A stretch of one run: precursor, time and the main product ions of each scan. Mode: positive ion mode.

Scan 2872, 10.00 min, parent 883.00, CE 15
84.08:50.5
489.44:58.4
515.71:54.7
568.90:51.6
600.59:73.1
611.34:54.7
657.32:72.6
664.39:51.1
665.37:59.5
719.04:67.9
789.52:66.8
791.71:84.7
796.44:93.7
816.18:82.1
821.16:75.2
826.23:100.0
837.76:81.1
850.37:79.5
862.38:71.0
882.62:89.8
883.03:65.3
883.37:53.7

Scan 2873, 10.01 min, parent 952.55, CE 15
703.94:100.0
820.61:51.9
825.61:77.6
847.77:69.1
851.48:70.0
869.51:50.2
870.09:48.7
871.28:44.1
877.01:63.0
885.79:83.8
923.14:46.3
924.04:42.3
939.92:43.9
940.60:95.8
940.71:67.3
948.87:44.4
952.40:76.1
952.47:52.0
952.48:56.4
952.62:49.7
952.73:49.7
952.89:42.3

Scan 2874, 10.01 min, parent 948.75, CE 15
129.10:61.9
136.08:55.3
669.37:42.3
720.86:40.5
722.55:45.9
739.74:50.4
780.58:47.7
784.67:70.4
796.91:37.8
807.66:54.1
822.42:33.5
878.77:36.9
888.63:100.0
892.94:42.9
894.48:55.0
895.94:41.1
934.75:50.4
940.81:33.2
943.29:85.8
943.83:45.0
945.19:44.7
948.79:60.4

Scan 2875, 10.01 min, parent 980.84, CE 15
86.10:45.9
120.08:94.8
204.06:45.5
665.77:58.2
728.40:80.2
736.56:48.9
792.67:54.1
805.85:45.9
817.56:79.5
842.19:70.5
862.96:45.1
880.02:56.7
881.14:55.6
896.71:49.6
940.75:53.0
963.45:53.0
965.19:72.8
978.14:86.6
978.18:69.8
978.78:50.0
980.56:100.0
980.60:57.1

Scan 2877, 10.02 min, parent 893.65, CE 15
101.52:36.3
110.33:30.7
112.27:38.2
756.03:29.8
807.36:32.7
820.07:100.0
828.08:48.1
838.21:66.4
844.56:29.2
844.76:26.7
845.37:40.6
849.42:26.9
853.68:32.3
863.47:42.8
868.14:33.0
870.37:30.3
880.12:26.0
881.00:34.1
886.26:35.3
891.83:28.2
893.61:43.2
893.96:77.2

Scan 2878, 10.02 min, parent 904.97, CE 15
86.10:33.7
117.87:37.7
120.08:33.8
122.81:100.0
305.48:66.8
689.36:27.1
710.55:26.2
711.86:37.3
725.94:25.6
730.39:33.5
733.67:25.8
762.75:38.7
765.83:59.4
812.52:27.7
826.30:30.9
835.73:41.4
851.34:31.8
852.44:25.6
853.56:24.8
886.40:60.4
889.68:26.6
897.71:47.3

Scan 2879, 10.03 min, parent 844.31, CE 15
136.08:20.5
203.57:100.0
240.14:17.4
535.80:22.9
596.29:15.0
665.67:18.0
675.52:25.8
679.71:17.7
681.38:18.2
689.40:17.3
694.71:19.3
694.90:14.8
778.25:40.1
795.99:33.3
800.36:17.3
819.23:22.2
820.16:23.2
826.81:19.9
831.81:19.7
833.26:24.5
835.59:15.9
839.77:15.4

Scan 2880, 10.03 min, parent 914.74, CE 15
717.00:46.0
729.74:35.1
745.37:35.1
754.32:47.7
757.06:81.1
757.37:62.1
760.11:38.2
762.61:35.4
782.78:85.9
791.98:100.0
805.95:81.6
825.14:47.7
827.40:56.1
828.96:42.5
842.88:38.2
847.22:81.9
851.20:78.8
860.51:92.8
861.34:37.6
891.21:46.3
906.50:64.4
914.49:55.8

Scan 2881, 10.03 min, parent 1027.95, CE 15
129.10:41.3
317.17:100.0
751.59:71.9
773.63:64.0
774.41:69.4
828.07:59.3
833.54:63.1
840.05:46.4
908.60:40.1
911.15:39.7
921.20:49.9
937.61:46.4
949.66:64.4
963.39:48.9
986.94:50.5
998.59:54.9
1006.48:43.5
1015.40:42.0
1015.88:44.8
1016.02:50.5
1024.54:43.5
1025.40:43.5

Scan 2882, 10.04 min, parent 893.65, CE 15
86.10:48.0
367.62:34.8
445.67:38.9
620.17:25.1
642.05:32.6
680.55:31.4
687.71:33.5
697.15:30.6
713.21:27.6
716.50:39.9
829.41:29.2
845.86:43.1
848.36:26.7
858.37:32.9
860.11:57.0
866.76:37.0
876.94:36.5
878.70:24.6
888.17:41.5
893.71:100.0
893.81:26.5
894.03:26.4

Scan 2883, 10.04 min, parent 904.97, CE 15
532.11:29.2
639.66:29.4
664.65:60.4
719.62:35.0
725.86:47.2
750.50:30.2
765.37:31.9
765.75:40.6
765.92:43.6
790.99:31.4
794.52:100.0
799.15:28.5
810.43:30.4
837.98:84.7
845.25:36.7
867.95:41.6
890.24:89.1
893.17:93.7
893.88:36.5
898.31:80.0
902.76:34.3
905.13:32.8

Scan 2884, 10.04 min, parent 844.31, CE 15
136.08:69.8
226.15:47.3
468.79:60.5
570.38:43.9
572.31:43.4
624.06:50.7
649.68:55.6
662.32:68.8
665.70:47.8
690.34:43.9
691.36:60.5
722.84:69.3
745.38:47.8
767.72:56.6
767.95:83.9
791.88:74.8
794.19:100.0
801.42:77.5
801.89:52.7
819.91:48.8
837.43:54.6
842.46:90.7

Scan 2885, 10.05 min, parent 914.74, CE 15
126.06:39.7
129.10:39.7
249.36:60.3
458.62:53.9
668.23:39.1
686.60:67.3
719.17:37.0
748.56:40.1
749.53:66.3
762.23:62.0
795.43:61.6
798.63:100.0
807.60:49.2
827.17:38.4
831.83:49.5
833.13:39.4
843.17:47.8
881.55:44.8
906.60:79.1
911.92:40.4
912.09:58.6
914.44:79.1

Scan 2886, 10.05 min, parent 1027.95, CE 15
646.86:50.4
655.52:50.8
759.48:40.0
786.59:48.5
795.95:47.7
807.93:51.6
812.25:35.8
851.40:36.9
887.34:59.6
898.46:43.5
909.52:50.8
917.23:100.0
922.23:43.8
931.13:36.2
953.22:41.9
955.04:43.8
973.25:70.4
997.53:87.3
1021.93:98.4
1023.69:61.9
1027.82:63.9
1028.33:38.5

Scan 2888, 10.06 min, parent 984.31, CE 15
52.04:47.0
98.92:55.2
504.42:68.1
597.94:46.3
829.17:50.8
830.69:48.6
833.83:74.1
849.47:45.3
887.50:55.4
911.98:61.1
922.18:76.4
935.35:47.7
937.36:62.8
945.72:100.0
947.45:44.0
952.00:48.4
960.22:45.1
961.94:83.9
965.58:46.0
973.04:55.6
973.37:46.5
984.03:60.9

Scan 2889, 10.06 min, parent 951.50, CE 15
802.42:59.7
809.14:66.3
857.93:56.5
878.68:61.2
884.54:41.9
887.91:36.4
892.81:57.9
893.88:50.3
916.66:48.3
916.78:37.3
918.64:41.2
922.47:35.3
925.90:64.5
930.77:39.9
933.13:71.8
934.62:64.5
935.90:40.6
945.72:65.4
948.87:72.5
949.92:98.2
951.15:56.5
951.42:100.0

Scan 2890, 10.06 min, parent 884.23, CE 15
84.08:43.5
86.10:43.1
99.16:62.2
202.97:100.0
309.33:70.4
733.69:41.6
766.92:46.8
773.20:68.6
795.58:43.1
796.39:41.2
815.60:58.8
818.72:47.6
824.81:54.0
827.42:44.9
836.96:56.5
840.61:71.1
853.65:70.8
858.06:71.5
877.38:41.6
879.26:43.1
880.79:55.4
882.25:53.6

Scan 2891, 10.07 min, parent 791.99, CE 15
86.10:67.8
136.07:52.0
256.35:55.9
326.28:45.8
342.12:49.7
460.28:48.0
524.26:45.2
555.12:62.7
575.87:66.7
627.70:58.7
636.33:58.7
643.74:45.8
668.35:49.1
685.38:47.5
693.93:54.8
738.87:93.2
741.61:96.5
754.39:55.9
755.44:45.8
770.43:44.1
772.42:100.0
781.45:72.3

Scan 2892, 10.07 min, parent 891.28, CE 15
71.22:100.0
120.08:24.7
177.08:22.8
200.23:34.0
207.43:86.9
605.96:22.5
631.90:21.7
741.65:24.3
763.78:23.4
765.97:38.2
790.19:26.4
813.91:36.6
819.71:25.2
826.79:25.5
834.87:21.3
846.44:41.8
852.34:25.4
855.34:43.3
864.24:50.3
872.71:23.5
872.84:36.8
873.66:23.1

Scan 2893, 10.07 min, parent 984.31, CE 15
136.08:25.1
622.50:25.7
641.76:24.9
696.39:23.4
713.12:100.0
724.11:29.9
792.63:34.5
823.51:25.7
913.27:30.1
923.43:25.1
928.86:31.2
946.36:24.1
950.01:33.3
959.28:30.1
963.05:40.6
963.43:24.3
974.15:33.9
974.48:23.9
980.93:25.1
981.36:37.6
982.37:25.7
983.99:40.4

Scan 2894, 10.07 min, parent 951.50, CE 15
129.10:53.6
144.78:42.5
562.60:43.7
604.64:60.6
717.28:58.3
775.44:79.6
796.39:48.4
805.58:41.1
819.75:81.9
827.97:47.8
841.42:42.3
849.27:53.6
863.56:100.0
901.05:40.5
901.44:44.3
906.14:98.3
914.10:52.5
928.37:47.8
940.02:45.8
942.08:97.6
949.77:45.8
951.34:87.7

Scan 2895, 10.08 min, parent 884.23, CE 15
299.28:47.7
602.51:44.0
656.13:32.5
657.12:41.5
688.39:37.5
695.24:48.0
741.86:34.7
746.94:33.2
757.36:41.9
772.88:37.9
776.59:59.9
780.83:59.6
785.56:37.2
796.22:55.2
820.04:48.7
821.70:37.9
840.40:91.4
864.35:49.1
870.71:56.0
872.93:100.0
878.57:42.6
880.61:64.6

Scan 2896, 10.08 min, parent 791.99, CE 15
140.07:44.8
156.58:41.9
159.09:41.9
168.12:63.8
187.07:39.5
227.10:47.6
253.13:42.4
457.72:50.5
653.36:46.2
689.02:40.5
693.71:73.8
705.40:43.3
714.64:53.8
717.92:58.6
720.98:42.8
751.53:68.1
756.08:51.9
770.06:100.0
772.63:76.7
774.97:55.2
780.22:55.7
782.27:59.5

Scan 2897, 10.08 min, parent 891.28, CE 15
84.08:44.0
120.08:36.5
475.60:38.9
499.16:43.0
615.35:44.0
698.82:60.9
787.35:38.3
799.27:45.3
807.96:59.1
808.30:38.1
819.41:39.9
827.93:100.0
843.29:39.1
843.59:54.4
849.13:47.7
852.45:38.3
860.75:54.4
869.56:61.9
883.42:83.9
886.00:38.3
886.51:39.4
887.08:55.4

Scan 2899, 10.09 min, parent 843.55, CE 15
52.22:50.2
54.56:27.0
56.55:49.1
57.96:33.0
65.41:27.1
79.97:50.1
80.22:34.3
90.59:25.7
93.58:33.2
117.04:26.4
119.61:56.9
126.10:81.6
132.51:44.8
134.28:28.3
242.48:42.3
284.42:28.7
353.99:28.5
802.01:32.3
812.86:100.0
814.85:82.3
829.84:56.9
832.06:35.3

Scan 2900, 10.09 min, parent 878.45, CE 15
70.06:25.9
147.58:100.0
494.41:28.8
631.37:29.3
684.00:67.6
694.81:29.3
726.39:38.8
736.67:36.9
767.37:22.6
780.40:30.7
796.85:64.6
805.32:42.1
814.75:40.0
825.18:32.8
829.83:32.6
832.35:69.7
848.79:26.3
858.45:28.6
872.37:35.3
873.86:26.4
875.09:51.2
878.45:29.0

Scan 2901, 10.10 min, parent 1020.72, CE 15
230.31:100.0
698.34:25.9
835.64:26.7
843.69:32.2
851.21:34.1
874.82:28.4
908.38:25.2
929.65:26.5
944.06:42.5
996.26:35.4
998.48:25.9
1003.03:45.7
1009.71:26.7
1010.88:38.6
1014.52:30.3
1015.56:36.0
1015.90:29.2
1017.00:44.6
1017.91:32.7
1018.55:30.6
1019.01:30.6
1020.63:100.0

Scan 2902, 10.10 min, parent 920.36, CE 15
66.45:44.0
86.10:51.3
129.10:65.1
236.81:33.2
309.54:36.5
521.43:53.1
522.04:50.5
735.31:70.4
741.20:66.1
774.86:57.8
777.62:78.7
815.40:41.9
828.94:65.3
860.56:56.0
868.46:44.4
871.63:70.4
873.34:51.3
876.91:36.8
896.11:100.0
911.24:41.9
915.62:57.8
916.94:63.5

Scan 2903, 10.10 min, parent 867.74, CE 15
198.25:31.4
472.23:32.4
657.00:33.4
660.59:39.3
698.04:49.1
708.74:35.5
723.33:30.0
730.06:40.6
752.39:100.0
770.25:43.3
776.18:54.2
783.03:44.0
783.17:30.0
793.10:86.0
809.42:48.1
819.40:32.8
829.85:41.3
841.87:31.4
850.24:80.2
850.43:44.4
860.29:58.7
867.47:35.5

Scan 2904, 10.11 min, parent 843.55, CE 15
129.10:48.9
570.62:44.1
571.13:48.9
696.16:47.3
706.18:64.0
710.19:63.4
712.75:100.0
724.22:60.8
750.61:67.2
754.60:45.7
763.43:61.3
796.71:89.8
800.64:99.5
803.09:53.2
803.33:92.5
803.99:46.2
816.70:84.9
820.01:72.1
822.82:51.1
824.58:67.2
837.15:50.0
843.22:47.9

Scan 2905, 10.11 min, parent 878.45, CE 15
201.10:46.1
595.32:45.3
624.35:44.8
630.46:83.9
660.40:57.2
689.34:44.4
689.86:70.8
693.37:50.6
707.32:44.4
757.29:82.3
766.42:51.0
779.39:52.7
784.12:100.0
785.86:53.9
786.83:74.1
789.79:90.5
798.89:77.0
813.97:59.3
818.83:53.5
820.01:49.4
841.40:46.1
878.75:76.6

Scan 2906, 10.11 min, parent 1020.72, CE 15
751.13:54.8
794.44:47.4
815.22:45.8
864.54:69.2
867.01:53.5
868.60:51.6
879.39:81.7
881.58:51.6
898.59:47.8
912.48:55.8
914.42:81.1
951.83:73.4
952.22:59.6
956.36:52.2
978.75:45.8
992.82:50.0
995.18:92.6
1000.58:70.2
1001.44:61.9
1016.38:63.8
1018.88:63.5
1019.17:100.0

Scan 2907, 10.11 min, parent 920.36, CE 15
86.10:26.4
427.83:48.3
602.83:34.7
689.12:57.8
733.04:34.4
750.68:26.7
778.40:30.8
791.61:43.6
801.87:57.2
821.05:30.6
829.94:32.2
836.09:35.5
836.58:36.4
845.19:38.6
849.16:69.4
876.89:45.8
883.50:100.0
884.80:33.6
887.18:48.9
897.25:40.3
897.95:32.5
913.15:36.7

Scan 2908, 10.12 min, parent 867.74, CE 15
65.47:26.3
120.08:23.4
129.10:24.9
211.06:100.0
434.23:24.4
496.27:28.8
560.70:25.2
582.91:63.0
637.22:21.1
670.52:61.6
684.49:20.8
689.82:29.1
698.40:21.6
732.44:25.5
756.77:23.6
809.70:27.4
809.80:24.9
817.63:22.2
839.08:21.4
852.14:28.0
862.32:29.1
867.39:23.3

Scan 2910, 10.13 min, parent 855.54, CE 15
51.55:44.6
52.38:30.7
55.21:25.6
70.80:100.0
71.97:39.8
97.47:42.9
105.75:67.7
124.39:82.5
127.05:34.6
143.09:31.6
148.45:33.7
733.53:53.5
785.20:62.8
799.07:26.0
817.78:30.1
821.04:26.0
825.77:26.4
828.34:30.3
831.39:39.5
834.87:35.2
851.23:79.0
852.47:55.1

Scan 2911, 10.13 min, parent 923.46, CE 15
136.07:68.6
577.80:43.4
608.58:60.3
729.48:44.0
738.71:59.1
780.11:39.1
785.59:71.4
820.25:58.0
830.78:46.3
854.37:39.1
864.44:57.4
868.11:79.7
876.30:38.9
877.30:50.0
883.19:64.8
900.02:41.7
901.11:48.0
913.40:100.0
913.86:43.4
918.22:55.4
923.13:73.1
923.31:44.8

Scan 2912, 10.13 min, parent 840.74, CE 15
86.10:50.3
129.10:51.6
156.88:96.4
176.09:38.1
601.68:59.0
709.52:43.9
714.19:51.3
726.88:33.2
751.01:32.3
753.39:32.9
756.17:41.9
756.65:52.6
762.57:63.2
763.78:49.0
778.36:31.9
791.85:39.7
797.57:62.3
804.40:44.5
812.00:46.1
823.43:76.8
826.44:38.4
840.43:100.0

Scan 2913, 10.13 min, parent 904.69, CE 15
84.04:15.7
120.08:19.2
136.07:16.8
540.98:100.0
629.28:13.9
668.39:18.3
716.55:14.3
734.71:16.5
753.70:13.8
786.38:23.6
791.29:25.5
792.99:20.8
822.12:32.9
833.55:15.5
839.17:14.8
850.13:25.0
870.06:14.5
873.80:22.0
879.40:21.2
892.70:16.5
901.31:15.1
904.77:25.8

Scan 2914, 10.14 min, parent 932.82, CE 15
240.13:33.1
357.47:59.2
431.47:100.0
622.34:30.2
708.43:32.0
720.94:42.6
784.55:37.0
796.86:46.3
807.18:39.3
808.02:38.5
815.46:43.2
825.50:31.0
834.61:28.9
849.42:38.2
875.47:30.5
886.45:43.4
886.60:48.1
897.99:48.1
916.69:36.4
918.65:38.0
926.44:32.3
926.94:50.4

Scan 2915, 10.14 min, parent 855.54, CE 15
84.08:52.5
86.10:85.7
129.10:53.7
371.61:77.2
582.02:69.4
612.97:81.3
636.35:37.8
638.34:52.8
658.32:40.9
683.76:44.6
690.59:58.0
695.72:57.0
728.04:68.4
737.51:44.6
760.35:47.7
769.15:100.0
815.25:80.8
823.70:84.5
832.44:45.1
844.20:88.1
852.08:48.2
853.66:53.4

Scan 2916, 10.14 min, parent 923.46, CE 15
110.07:23.7
172.64:100.0
244.39:45.2
291.11:17.8
513.56:34.5
818.96:18.5
840.02:19.7
841.86:36.3
845.64:29.2
847.11:17.6
880.33:34.1
881.65:23.9
890.28:19.9
894.42:25.5
896.31:26.2
897.69:30.8
905.22:19.1
905.83:19.1
910.39:34.5
917.76:22.5
921.18:18.2
923.25:19.7

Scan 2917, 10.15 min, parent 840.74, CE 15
86.09:52.9
136.07:42.9
404.16:27.7
451.27:25.5
524.79:24.9
621.36:35.2
696.49:40.5
699.39:64.6
713.15:100.0
729.56:29.4
750.42:25.8
751.10:41.6
762.06:47.1
768.73:26.0
770.27:41.8
777.95:63.1
784.63:37.4
785.16:30.7
810.69:33.0
824.49:35.7
837.91:42.1
840.95:34.1

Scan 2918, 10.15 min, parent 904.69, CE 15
418.24:29.7
524.30:30.6
537.92:27.5
577.29:31.2
656.82:33.1
694.27:44.1
723.85:32.5
729.91:29.4
733.60:28.8
775.28:30.6
776.00:82.5
781.59:30.3
795.67:31.9
815.35:34.7
815.58:86.6
829.82:100.0
832.62:86.2
869.93:35.6
887.15:27.2
892.50:39.1
893.16:30.6
903.17:32.2

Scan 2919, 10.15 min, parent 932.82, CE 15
70.06:43.5
86.09:64.5
136.07:42.7
150.93:98.9
483.48:58.0
643.13:48.2
655.75:52.5
740.93:48.9
747.84:40.2
786.00:40.6
803.90:49.6
812.83:44.6
817.06:39.5
820.01:73.5
832.40:39.5
846.35:100.0
851.74:50.0
858.07:39.5
865.43:54.3
880.79:61.2
890.46:47.5
894.52:47.1

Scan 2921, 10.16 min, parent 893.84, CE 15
50.14:43.5
50.16:44.6
50.86:71.1
57.77:45.7
68.52:74.3
69.33:64.7
71.09:41.6
95.68:76.6
96.21:47.7
108.99:100.0
110.23:44.1
778.31:46.3
810.69:82.1
820.46:42.6
845.93:67.7
849.34:55.4
850.60:60.1
870.24:41.0
874.35:80.0
874.58:47.8
874.75:64.3
878.78:44.0

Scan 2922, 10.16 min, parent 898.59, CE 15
129.10:36.7
154.06:100.0
197.73:64.0
232.01:39.3
569.41:56.8
580.08:37.7
730.22:69.1
739.70:47.7
767.37:37.3
774.97:47.1
796.43:58.1
798.78:44.2
813.47:46.1
826.87:37.3
830.42:51.3
830.93:36.7
844.71:83.1
852.92:37.7
858.11:42.8
870.54:91.2
889.59:68.8
890.97:61.7

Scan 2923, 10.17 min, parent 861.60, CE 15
55.76:15.6
70.06:16.4
129.10:14.1
134.86:100.0
377.21:18.3
641.54:16.9
659.10:15.8
720.30:15.1
746.21:14.9
800.93:40.6
811.40:21.6
811.74:14.8
845.33:23.2
846.80:29.4
848.35:16.8
850.34:19.6
857.46:19.1
858.48:20.3
859.77:28.2
859.87:33.5
861.70:15.1
861.78:24.8

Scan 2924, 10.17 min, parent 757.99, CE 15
84.05:11.2
105.08:100.0
105.55:65.7
169.12:10.8
173.15:60.3
325.67:13.4
392.89:13.1
404.18:10.3
573.64:12.2
622.30:15.4
637.00:16.0
664.86:14.2
696.35:11.4
696.36:12.0
705.86:11.8
707.06:14.5
708.81:33.7
725.40:12.4
727.35:17.6
731.53:15.1
747.15:11.9
748.07:11.6

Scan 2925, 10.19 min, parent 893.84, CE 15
86.10:43.8
199.11:46.3
270.14:45.1
414.20:41.3
565.94:55.1
606.32:43.0
654.02:69.7
702.81:86.9
704.90:40.5
765.45:49.7
779.13:87.3
829.14:51.4
833.36:61.7
833.47:41.3
842.46:63.5
855.41:100.0
855.43:55.2
879.83:88.5
884.68:95.6
887.85:40.5
892.00:50.5
893.76:64.7

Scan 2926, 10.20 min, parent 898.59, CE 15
86.10:54.1
120.08:56.4
129.10:89.0
160.09:34.7
215.12:34.7
268.12:47.4
363.67:35.3
378.16:37.1
467.17:41.8
537.24:37.1
575.99:100.0
691.35:51.8
751.86:38.2
753.19:43.5
759.36:35.3
763.07:45.3
811.14:54.7
874.83:37.1
875.85:40.6
891.45:68.8
898.48:42.9
898.71:71.2

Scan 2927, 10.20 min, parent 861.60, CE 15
71.00:33.8
84.08:46.4
86.09:78.3
136.07:42.3
199.97:28.8
222.12:36.0
229.10:34.2
269.16:33.8
450.56:52.7
545.36:39.6
644.35:38.7
721.62:31.5
742.71:37.4
770.18:45.0
776.71:43.2
800.91:39.2
813.31:100.0
816.12:51.4
825.67:31.1
828.41:40.1
832.46:37.4
850.28:50.4

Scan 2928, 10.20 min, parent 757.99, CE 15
98.06:32.3
120.08:46.0
137.08:37.0
164.12:38.6
205.06:54.3
217.10:33.9
252.09:33.1
252.13:55.9
269.16:35.4
334.25:44.1
372.87:51.2
416.20:38.6
447.20:63.8
513.79:37.0
550.00:100.0
567.33:39.4
597.32:37.8
668.69:58.3
692.83:35.4
707.58:36.2
733.37:34.6
737.47:58.3

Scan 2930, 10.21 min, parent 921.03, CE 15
60.85:83.5
70.59:39.6
77.32:54.2
93.78:46.4
113.42:40.2
118.70:39.2
773.31:42.9
826.05:41.9
841.44:60.7
845.12:76.6
845.65:55.5
871.83:83.6
879.50:79.8
881.12:60.0
887.26:62.9
890.58:52.6
891.67:41.8
893.02:100.0
906.91:38.6
914.77:40.8
914.91:47.9
918.15:67.3

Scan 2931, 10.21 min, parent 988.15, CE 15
410.66:45.7
672.88:37.0
757.41:50.4
770.97:35.6
802.74:34.7
812.93:100.0
840.06:38.9
846.69:40.1
856.69:59.4
857.47:58.0
879.06:51.3
884.05:60.5
887.82:38.4
890.23:88.5
905.89:58.5
912.14:38.1
930.96:64.2
940.63:34.4
955.64:55.8
972.94:43.4
981.64:55.8
982.03:41.5

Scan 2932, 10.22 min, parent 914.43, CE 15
86.09:36.8
120.08:34.8
129.10:58.3
244.79:97.5
332.60:41.3
540.51:54.0
678.53:35.9
691.15:38.0
722.39:46.0
806.44:47.5
816.19:43.1
824.06:48.6
826.23:39.8
828.13:100.0
841.46:41.6
872.13:37.0
874.26:35.2
881.82:52.2
889.55:54.0
894.12:34.4
898.63:38.4
914.46:47.1

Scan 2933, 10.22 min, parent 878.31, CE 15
126.58:100.0
129.10:29.8
245.91:17.3
268.10:19.5
459.39:26.9
550.36:20.3
571.19:24.5
688.60:18.2
710.16:21.8
740.98:21.3
755.62:87.1
758.46:17.3
791.39:21.3
793.50:25.6
795.83:18.4
814.92:27.7
815.23:21.8
835.12:18.4
871.10:29.0
874.66:25.1
876.35:39.1
878.64:53.5

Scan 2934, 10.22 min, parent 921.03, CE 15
86.10:29.9
183.05:23.4
183.15:21.2
187.15:21.8
234.25:100.0
330.59:30.8
427.01:28.1
779.14:23.9
784.40:20.9
802.75:53.8
802.90:29.4
815.72:22.8
820.43:20.5
863.97:22.1
870.08:20.2
876.78:20.2
882.99:31.0
883.24:22.8
910.80:27.8
913.75:27.1
920.64:26.2
920.67:32.0

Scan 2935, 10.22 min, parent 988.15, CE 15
185.12:39.6
186.73:100.0
254.48:40.6
317.87:33.1
391.43:44.2
468.70:33.8
597.71:31.7
762.40:36.3
782.06:45.7
827.33:61.9
888.89:50.3
916.48:44.2
916.75:38.5
919.18:37.7
964.34:44.9
966.83:66.5
969.01:52.8
969.44:63.3
985.98:39.6
987.84:49.3
988.37:33.1
988.49:92.4

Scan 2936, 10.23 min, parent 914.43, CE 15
120.08:40.1
173.13:57.1
233.14:40.1
424.71:56.6
539.83:46.2
642.07:50.0
750.38:50.5
772.02:41.0
780.91:41.5
781.42:43.3
803.33:100.0
809.42:50.5
837.21:48.1
854.71:45.3
859.67:87.3
874.74:52.3
882.56:76.4
883.28:66.5
886.88:43.9
899.46:99.5
900.80:49.0
914.41:40.6

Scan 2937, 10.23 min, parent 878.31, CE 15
136.07:35.4
381.16:32.2
403.16:31.3
580.32:43.7
586.25:36.6
655.03:44.1
670.77:31.8
690.84:32.2
737.24:91.9
742.31:50.0
743.60:66.9
777.03:31.3
778.12:49.6
778.38:44.9
797.77:100.0
801.22:30.5
809.89:32.2
823.24:35.6
832.95:61.9
839.14:30.9
860.25:32.6
878.11:33.5

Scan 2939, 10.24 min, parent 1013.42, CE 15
68.06:37.6
73.67:38.3
836.42:58.4
859.62:65.2
863.60:89.5
873.64:37.8
898.87:70.7
905.51:81.8
907.10:37.7
922.82:46.3
946.26:40.9
947.61:69.0
948.37:44.1
952.21:39.5
960.75:39.6
971.26:100.0
974.87:43.0
977.14:60.7
995.00:64.6
1000.51:55.0
1006.92:53.9
1010.67:59.2

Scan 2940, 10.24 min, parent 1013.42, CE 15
147.28:71.0
173.73:34.4
238.76:33.4
275.49:100.0
474.07:37.3
657.45:32.1
668.73:41.7
764.14:19.9
766.11:19.6
778.96:16.8
865.17:63.8
901.45:18.6
910.49:21.1
940.49:25.1
952.46:17.6
954.51:18.7
960.26:18.4
976.61:21.1
977.26:27.2
998.50:35.5
1013.64:17.7
1013.71:35.1

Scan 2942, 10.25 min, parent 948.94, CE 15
69.10:35.0
75.36:37.6
76.78:59.1
100.78:41.1
105.99:33.8
821.09:29.4
825.13:36.5
841.91:71.6
858.89:27.3
864.60:34.6
912.99:27.8
916.38:23.4
917.16:26.5
920.06:38.7
922.88:28.3
927.78:27.5
930.12:34.0
933.14:32.5
938.14:30.3
939.55:100.0
941.34:34.2
943.98:38.5

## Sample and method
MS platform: Waters SYNAPT G2-S
